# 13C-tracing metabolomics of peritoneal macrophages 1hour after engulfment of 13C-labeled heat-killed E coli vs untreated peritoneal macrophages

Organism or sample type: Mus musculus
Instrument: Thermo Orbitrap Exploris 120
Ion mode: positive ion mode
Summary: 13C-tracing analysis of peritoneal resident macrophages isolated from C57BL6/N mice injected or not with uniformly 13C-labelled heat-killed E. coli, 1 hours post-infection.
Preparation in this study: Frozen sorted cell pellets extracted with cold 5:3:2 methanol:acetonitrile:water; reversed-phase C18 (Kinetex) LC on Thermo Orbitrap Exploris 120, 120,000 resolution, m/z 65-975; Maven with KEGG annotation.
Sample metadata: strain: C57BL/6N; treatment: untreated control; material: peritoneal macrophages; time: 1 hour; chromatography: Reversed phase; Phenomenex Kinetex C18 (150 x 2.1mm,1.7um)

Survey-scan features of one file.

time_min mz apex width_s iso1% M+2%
1.95 237.148 6.5e4 2 - -
1.95 337.235 6.2e4 5 - -
1.95 397.238 5.7e4 8 - -
1.96 399.764 6.5e5 12 45 -
1.96 388.306 2.9e5 2 - -
1.96 132.531 2.3e5 12 - -
1.96 245.211 2.2e5 5 - -
1.96 158.986 1.2e5 11 - -
1.96 394.242 1.0e5 7 - -
1.96 498.283 9.0e4 3 - -
1.96 572.371 6.4e4 2 - -
1.96 518.322 5.8e5 2 28 -
1.96 288.290 4.5e5 2 18 -
1.96 111.522 4.2e5 14 - -
1.96 296.146 2.2e5 2 - -
1.96 503.296 1.8e5 5 - -
1.96 837.548 1.7e5 16 - -
1.96 211.169 1.1e5 4 - -
1.96 760.934 1.1e5 10 - -
1.96 774.599 1.0e5 4 - -
1.96 512.393 1.0e5 2 - -
1.96 185.154 8.6e4 2 - -
1.96 256.264 8.4e4 14 - -
1.96 408.258 8.3e4 8 - -
1.96 153.993 7.6e4 14 - -
1.96 885.549 6.8e4 7 - -
1.97 372.319 3.6e5 8 20 -
1.97 156.991 2.5e5 14 - -
1.97 113.017 2.5e5 13 - -
1.97 627.535 1.6e5 13 62 -
1.97 304.285 1.5e5 2 - -
1.97 90.008 1.3e5 2 - -
1.97 219.195 1.3e5 2 - -
1.97 141.983 1.3e5 11 - -
1.97 117.960 9.3e4 15 - -
1.97 316.660 8.7e4 1 - -
1.97 420.764 6.9e4 4 - -
1.97 239.164 6.8e4 7 - -
1.97 478.329 6.3e4 2 - -
1.97 840.572 6.2e4 4 - -
1.97 167.998 6.0e4 3 - -
1.97 703.614 5.8e4 4 - -
1.97 230.248 9.1e5 2 13 -
1.97 99.512 8.6e5 13 - -
1.97 131.534 6.2e5 11 - -
1.97 762.528 4.5e5 16 - -
1.97 213.110 3.1e5 2 - -
1.97 690.563 2.3e5 11 - -
1.97 214.253 2.0e5 2 - -
1.97 298.274 1.9e5 2 - -
1.97 119.014 1.7e5 9 - -
1.97 814.560 1.2e5 12 - -
1.97 418.748 1.1e5 10 47 -
1.97 419.756 9.5e4 9 - -
1.97 293.211 7.6e4 8 - -
1.97 209.013 7.2e4 12 - -
1.97 197.115 7.0e4 1 - -
1.97 577.519 6.0e4 3 - -
1.97 610.335 5.8e4 8 - -
1.97 227.201 4.2e5 3 14 -
1.97 186.131 2.5e5 8 - -
1.97 759.930 2.2e5 11 - -
1.97 814.985 1.7e5 9 - -
1.97 407.756 1.5e5 10 - -
1.97 215.164 1.4e5 2 - -
1.97 91.505 1.4e5 12 - -
1.97 112.518 1.3e5 8 - -
1.97 415.261 9.0e4 6 - -
1.97 366.307 8.5e4 4 - -
1.97 625.519 7.6e4 3 - -
1.98 790.560 7.1e5 15 52 -
1.98 184.986 4.3e5 15 - -
1.98 406.748 2.2e5 11 53 -
1.98 393.740 1.7e5 8 - -
1.98 339.289 1.6e5 11 - -
1.98 197.154 1.6e5 7 - -
1.98 414.321 1.6e5 2 - -
1.98 228.269 1.2e5 2 - -
1.98 603.535 1.1e5 8 - -
1.98 193.120 1.1e5 2 - -
1.98 114.017 9.0e4 8 - -
1.98 280.263 8.0e4 1 - -
1.98 703.613 7.2e4 4 - -
1.98 434.305 2.1e5 10 35 -
1.98 447.293 1.8e5 2 - -
1.98 214.180 1.7e5 2 - -
1.98 351.214 1.2e5 13 - -
1.98 99.081 1.2e5 2 - -
1.98 446.238 1.1e5 2 - -
1.98 381.188 9.1e4 9 - -
1.98 173.154 7.2e4 3 - -
1.99 227.164 4.9e5 2 14 -
1.99 365.277 4.8e5 2 24 -
1.99 788.544 4.0e5 15 47 -
1.99 209.154 2.8e5 2 - -
1.99 139.988 2.7e5 11 - -
1.99 240.232 1.8e5 2 - -
1.99 887.565 1.5e5 13 - -
1.99 442.337 1.5e5 2 - -
1.99 207.018 1.4e5 12 - -
1.99 270.279 1.4e5 2 - -
1.99 401.266 1.3e5 7 - -
1.99 316.284 1.2e5 2 - -
1.99 263.125 1.2e5 4 - -
1.99 425.311 1.1e5 2 - -
1.99 153.127 9.7e4 4 - -
1.99 125.096 9.3e4 2 - -
1.99 216.141 7.6e4 9 - -
1.99 179.143 7.5e4 3 - -
1.99 689.560 5.5e5 12 - -
1.99 163.112 4.8e5 2 - -
1.99 370.295 3.9e5 2 20 -
1.99 90.507 3.2e5 11 - -
1.99 836.544 3.1e5 21 - -
1.99 528.309 2.3e5 5 - -
1.99 451.194 1.8e5 3 - -
1.99 249.162 1.5e5 2 - -
1.99 130.522 1.4e5 16 - -
1.99 678.471 1.3e5 5 - -
1.99 339.178 9.2e4 1 - -
1.99 810.528 7.6e4 8 - -
1.99 393.330 7.3e4 2 - -
1.99 400.748 7.0e4 6 - -
1.99 766.538 6.1e4 3 - -
1.99 703.535 5.7e4 6 - -
2.00 299.110 9.9e5 2 13 -
2.00 302.305 4.6e5 1 20 -
2.00 277.128 2.7e5 2 - -
2.00 838.560 2.5e5 16 55 -
2.00 195.138 1.3e5 5 - -
2.00 214.601 1.2e5 1 - -
2.00 375.212 1.2e5 2 - -
2.00 235.130 1.2e5 3 - -
2.00 195.102 1.1e5 6 - -
2.00 327.141 9.5e4 2 - -
2.00 508.340 8.4e4 4 - -
2.00 792.567 8.2e4 10 - -
2.00 157.122 6.9e4 3 - -
2.00 213.600 3.2e5 2 - -
2.00 329.316 2.1e5 2 - -
2.00 277.216 2.0e5 2 - -
2.00 299.306 1.7e5 1 - -
2.00 234.114 1.4e5 2 - -
2.00 348.274 1.0e5 1 - -
2.00 318.300 9.7e4 1 - -
2.00 235.114 8.9e4 1 - -
2.00 385.167 8.5e4 1 - -
2.00 203.091 7.6e4 1 - -
2.00 622.408 7.3e4 4 - -
2.01 253.264 1.1e6 2 19 -
2.01 387.274 9.2e5 2 22 -
2.01 155.107 2.2e5 3 - -
2.01 369.263 1.5e5 2 - -
2.01 342.780 1.2e5 10 - -
2.01 322.186 1.1e5 1 - -
2.01 185.117 1.0e5 2 - -
2.01 384.325 9.6e4 11 - -
2.01 443.241 9.5e4 2 - -
2.01 801.977 8.8e4 6 - -
2.01 145.122 7.4e4 2 - -
2.01 774.544 7.3e4 3 - -
2.01 798.625 7.2e4 9 - -
2.01 112.520 1.9e5 11 - -
2.01 270.316 1.8e5 2 - -
2.01 181.159 1.0e5 1 - -
2.01 502.498 8.3e4 12 - -
2.02 353.801 1.9e5 10 - -
2.02 340.358 1.2e5 2 - -
2.02 729.590 7.6e4 10 - -
2.02 691.567 6.5e4 4 - -
2.02 909.547 6.0e4 4 - -
2.02 416.337 7.9e5 2 25 -
2.02 282.279 7.9e5 2 18 -
2.02 78.175 5.5e5 23 - -
2.02 717.591 3.6e5 14 - -
2.02 544.338 2.3e5 3 30 -
2.02 161.154 1.7e5 1 - -
2.02 105.091 1.5e5 2 - -
2.02 759.636 1.1e5 14 - -
2.02 454.293 9.9e4 11 - -
2.02 530.325 8.0e4 6 - -
2.02 128.107 7.9e4 1 - -
2.02 81.507 7.8e4 13 - -
2.02 288.641 7.8e4 2 - -
2.02 385.183 7.6e4 2 - -
2.02 584.429 7.1e4 3 - -
2.02 397.324 6.9e4 5 - -
2.02 701.560 6.4e5 11 42 -
2.02 143.143 5.1e5 2 - -
2.02 812.544 2.3e5 21 58 -
2.02 284.295 2.1e5 2 - -
2.02 763.532 1.9e5 14 - -
2.02 136.022 1.7e5 2 - -
2.02 374.326 1.6e5 1 - -
2.02 386.358 1.4e5 1 - -
2.02 87.081 1.4e5 1 - -
2.02 316.321 1.3e5 2 - -
2.02 269.211 1.3e5 16 - -
2.02 257.172 1.1e5 1 - -
2.02 155.143 1.0e5 8 - -
